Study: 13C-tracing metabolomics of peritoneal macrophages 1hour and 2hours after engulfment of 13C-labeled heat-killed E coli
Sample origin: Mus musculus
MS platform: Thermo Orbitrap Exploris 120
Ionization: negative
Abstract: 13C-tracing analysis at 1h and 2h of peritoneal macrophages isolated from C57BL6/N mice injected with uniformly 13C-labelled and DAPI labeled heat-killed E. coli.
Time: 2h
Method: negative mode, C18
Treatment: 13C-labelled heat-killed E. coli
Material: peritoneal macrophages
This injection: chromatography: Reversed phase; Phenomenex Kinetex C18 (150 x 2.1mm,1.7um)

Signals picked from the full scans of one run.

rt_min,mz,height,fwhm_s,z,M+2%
0.58,406.002,1.5e5,2,-,-
0.58,171.947,9.4e4,3,-,-
0.58,259.105,9.3e4,1,-,-
0.59,191.067,5.0e5,1,-,-
0.59,201.802,4.0e5,2,-,-
0.59,193.816,2.1e5,3,-,-
0.59,218.078,1.9e5,1,-,-
0.59,247.094,1.6e5,4,-,-
0.59,232.094,4.6e5,2,-,-
0.59,205.083,4.2e5,1,-,-
0.59,202.083,2.7e5,1,-,-
0.59,161.057,2.4e5,2,-,-
0.59,266.946,1.9e5,1,-,-
0.59,133.992,1.2e5,1,-,-
0.59,273.120,1.2e5,1,-,-
0.59,334.046,9.9e4,1,-,-
0.59,188.068,8.6e4,1,-,-
0.59,221.060,7.4e4,1,-,-
0.59,295.094,7.3e4,2,-,-
0.60,214.049,3.5e5,1,-,-
0.60,175.072,3.5e5,2,-,-
0.60,216.099,2.9e5,1,-,-
0.60,246.110,1.5e5,1,-,-
0.60,239.017,8.8e4,1,-,-
0.60,334.126,7.6e4,1,-,-
0.60,113.036,6.3e4,4,-,-
0.60,221.984,5.4e5,1,-,-
0.60,472.014,4.5e5,1,-,-
0.60,292.036,4.1e5,1,-,-
0.60,223.933,2.7e5,1,-,-
0.60,274.950,2.4e5,2,-,-
0.60,472.055,2.2e5,1,-,-
0.60,384.037,1.4e5,1,-,-
0.60,189.088,1.2e5,1,-,-
0.60,448.043,1.1e5,1,-,-
0.60,125.005,1.1e5,1,-,-
0.60,159.078,1.1e5,1,-,-
0.60,219.099,7.9e4,3,-,-
0.60,307.115,7.5e4,1,-,-
0.60,487.065,6.5e4,1,-,-
0.61,251.018,3.6e5,1,-,-
0.61,125.007,3.0e5,1,-,-
0.61,381.110,1.9e5,1,-,-
0.61,108.012,1.7e5,1,-,-
0.61,302.101,1.5e5,1,-,-
0.61,259.130,1.5e5,2,-,-
0.61,130.051,1.3e5,2,-,-
0.61,316.117,1.2e5,1,-,-
0.61,493.996,1.0e5,1,-,-
0.61,429.956,7.5e4,1,-,-
0.61,250.021,6.3e4,1,-,-
0.61,286.978,6.0e4,1,-,-
0.61,118.051,5.2e5,2,-,-
0.61,384.088,4.7e5,1,-,-
0.61,243.966,4.1e5,2,-,-
0.61,120.032,3.5e5,5,-,-
0.61,418.001,2.6e5,1,-,-
0.61,241.094,2.2e5,1,-,-
0.61,79.957,1.8e5,2,-,-
0.61,292.059,1.2e5,1,-,-
0.61,80.002,9.8e4,73,-,-
0.61,453.073,8.6e4,1,-,-
0.61,232.130,7.8e4,1,-,-
0.61,309.109,7.3e4,1,-,-
0.61,217.048,4.9e5,1,-,-
0.61,183.963,4.5e5,1,-,-
0.61,116.972,3.4e5,1,-,-
0.61,92.928,3.3e5,1,-,-
0.61,94.925,2.4e5,2,-,-
0.61,202.120,2.3e5,2,-,-
0.61,164.000,1.4e5,2,-,-
0.61,239.077,1.4e5,2,-,-
0.61,216.135,9.2e4,2,-,-
0.61,203.020,8.4e4,1,-,-
0.62,120.012,5.1e5,1,-,-
0.62,225.062,5.0e5,1,-,-
0.62,71.014,4.3e5,1,-,-
0.62,101.024,3.4e5,11,-,-
0.62,119.035,3.4e5,1,-,-
0.62,161.046,2.6e5,1,-,-
0.62,319.095,2.5e5,1,-,-
0.62,213.049,2.2e5,2,-,-
0.62,143.035,2.0e5,1,-,-
0.62,158.939,9.7e4,9,-,-
0.62,193.991,6.3e4,2,-,-
0.62,212.065,3.6e5,1,-,-
0.62,178.973,3.3e5,3,-,-
0.62,130.062,3.2e5,1,-,-
0.62,83.025,3.2e5,5,-,-
0.62,154.062,3.2e5,2,-,-
0.62,198.050,3.2e5,1,-,-
0.62,356.001,3.0e5,2,-,-
0.62,348.966,2.7e5,1,-,-
0.62,104.954,2.6e5,2,-,-
0.62,188.000,2.5e5,1,-,-
0.62,288.014,2.5e5,2,-,-
0.62,118.970,2.5e5,2,-,-
0.62,438.004,2.2e5,2,-,-
0.62,164.957,2.2e5,6,-,-
0.62,370.017,2.2e5,2,-,-
0.62,202.016,2.2e5,1,-,-
0.62,362.982,2.0e5,2,-,-
0.62,280.979,2.0e5,2,-,-
0.62,186.038,1.9e5,2,-,-
0.62,268.942,1.8e5,2,-,-
0.62,273.998,1.8e5,2,-,-
0.62,68.014,1.7e5,4,-,-
0.62,156.028,1.6e5,2,-,-
0.62,334.950,1.5e5,2,-,-
0.62,452.020,1.5e5,1,-,-
0.62,260.976,1.4e5,2,-,-
0.62,478.975,1.3e5,1,-,-
0.62,505.992,1.1e5,1,-,-
0.62,512.972,1.0e5,1,-,-
0.62,416.954,9.7e4,1,-,-
0.62,149.046,9.5e4,2,-,-
0.62,364.961,9.5e4,2,-,-
0.62,246.960,9.5e4,3,-,-
0.62,534.023,9.1e4,1,-,-
0.62,200.054,9.0e4,2,-,-
0.62,172.023,8.8e4,5,-,-
0.62,336.930,8.5e4,1,-,-
0.62,109.041,8.1e4,6,-,-
0.62,401.098,7.1e4,1,-,-
0.62,222.015,7.0e4,4,-,-
0.62,106.041,6.3e4,2,-,-
0.62,268.960,6.3e4,2,-,-
0.62,327.970,6.1e4,4,-,-
0.62,418.933,6.1e4,3,-,-
0.63,262.976,5.6e5,2,-,-
0.63,552.991,4.7e5,1,1,-
0.63,551.032,4.5e5,1,-,-
0.63,426.982,4.4e5,1,-,-
0.63,508.985,4.0e5,1,-,-
0.63,538.975,4.0e5,1,-,-
0.63,181.009,4.0e5,1,-,-
0.63,114.056,3.7e5,1,-,-
0.63,331.000,3.7e5,5,-,-
0.63,605.004,3.4e5,1,-,-
0.63,619.020,3.3e5,1,-,-
0.63,567.006,3.2e5,2,-,-
0.63,345.016,3.1e5,2,-,-
0.63,263.012,2.9e5,5,-,-
0.63,524.959,2.7e5,1,-,-
0.63,634.994,2.6e5,1,-,-
0.63,182.043,2.6e5,1,-,-
0.63,620.978,2.5e5,1,-,-
0.63,196.059,2.4e5,1,-,-
0.63,413.003,2.3e5,2,-,-
0.63,213.086,2.3e5,5,-,-
0.63,266.963,2.2e5,2,-,-
0.63,171.028,2.2e5,4,-,-
0.63,360.953,2.1e5,2,-,-
0.63,282.958,1.9e5,2,-,-
0.63,633.036,1.7e5,1,-,-
0.63,606.963,1.7e5,1,-,-
0.63,687.007,1.7e5,1,-,-
0.63,520.007,1.6e5,1,-,-
0.63,341.985,1.6e5,2,-,-
0.63,227.101,1.6e5,2,-,-
0.63,590.988,1.5e5,1,-,-
0.63,427.019,1.5e5,2,-,-
0.63,702.981,1.5e5,1,-,-
0.63,649.009,1.5e5,1,-,-
0.63,576.952,1.5e5,1,-,-
0.63,560.978,1.5e5,2,-,-
0.63,672.991,1.4e5,1,-,-
0.63,494.970,1.4e5,1,-,-
0.63,495.006,1.4e5,2,-,-
0.63,396.972,1.3e5,2,-,-
0.63,170.043,1.3e5,2,-,-
0.63,412.967,1.2e5,1,-,-
0.63,227.065,1.2e5,2,-,-
0.63,350.945,1.2e5,2,-,-
0.63,650.968,1.1e5,1,-,-
0.63,410.987,1.1e5,1,-,-
0.63,423.989,1.1e5,1,-,-
0.63,688.965,1.1e5,1,-,-
0.63,644.939,1.0e5,1,-,-
0.63,510.944,1.0e5,1,-,-
0.63,464.959,1.0e5,2,-,-
0.63,546.962,1.0e5,2,-,-
0.63,444.985,1.0e5,1,-,-
0.63,453.978,9.8e4,1,-,-
0.63,252.947,9.3e4,2,-,-
0.63,350.963,9.3e4,1,-,-
0.63,509.022,8.3e4,1,-,-
0.63,658.955,8.2e4,1,-,-
0.63,494.949,7.9e4,4,-,-
0.63,198.976,7.6e4,2,-,-
0.63,642.981,7.5e4,1,-,-
0.63,184.960,7.5e4,2,-,-
0.63,446.964,7.3e4,1,-,-
0.63,236.065,7.0e4,1,-,-
0.63,317.977,6.9e4,6,-,-
0.63,366.919,6.8e4,2,-,-
0.63,364.979,6.5e4,1,-,-
0.63,142.012,6.2e4,3,-,-
0.63,528.946,6.1e4,1,-,-
0.63,456.972,4.8e5,2,-,-
